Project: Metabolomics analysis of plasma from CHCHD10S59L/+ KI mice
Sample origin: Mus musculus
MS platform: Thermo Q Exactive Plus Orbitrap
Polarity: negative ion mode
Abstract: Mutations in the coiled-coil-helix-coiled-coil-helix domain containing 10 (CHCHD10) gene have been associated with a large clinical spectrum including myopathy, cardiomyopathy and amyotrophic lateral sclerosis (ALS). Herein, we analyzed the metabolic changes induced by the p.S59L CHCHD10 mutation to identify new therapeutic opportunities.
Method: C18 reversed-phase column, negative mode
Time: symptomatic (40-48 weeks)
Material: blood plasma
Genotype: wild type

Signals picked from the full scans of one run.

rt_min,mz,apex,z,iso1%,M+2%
0.02,336.859,7.2e6,1,8,10
0.02,308.864,3.7e6,1,5,-
0.36,134.894,1.3e6,-,-,-
0.51,116.927,4.6e7,-,-,-
0.51,117.927,5.3e6,-,-,-
0.51,261.851,4.0e6,-,-,-
0.54,114.933,2.4e6,-,-,-
0.54,99.925,2.2e6,-,-,-
0.54,118.926,1.4e6,-,-,-
0.60,207.931,8.3e6,-,-,-
0.60,352.854,3.7e6,-,-,-
0.62,235.926,1.1e7,-,-,-
0.65,275.906,1.8e6,1,15,13
0.66,174.955,8.2e6,1,3,1
0.66,288.937,1.3e6,1,16,14
0.66,158.978,4.9e6,1,2,14
0.66,115.920,1.9e7,1,11,3
0.66,144.922,2.8e6,-,-,-
0.67,226.966,2.7e6,1,11,13
0.67,242.944,2.1e6,1,4,-
0.67,362.941,2.8e6,1,16,13
0.67,294.954,1.9e6,1,12,13
0.67,365.888,1.8e6,1,8,-
0.67,371.901,1.7e6,1,14,4
0.67,378.919,1.7e6,1,9,-
0.67,310.931,1.3e6,1,6,-
0.71,860.849,2.7e6,-,-,-
0.71,792.861,5.6e6,1,14,-
0.72,724.874,9.0e6,1,13,5
0.72,826.855,1.4e6,-,-,-
0.75,656.886,1.3e7,1,11,-
0.75,732.861,3.1e6,1,20,-
0.75,782.829,1.3e6,-,-,-
0.76,766.854,3.1e6,1,22,-
0.76,774.841,2.2e6,1,32,-
0.76,842.829,2.0e6,1,36,-
0.76,690.880,1.7e6,-,-,-
0.76,808.835,5.6e6,1,23,-
0.76,800.848,2.6e6,1,24,-
0.76,706.854,1.7e6,1,29,-
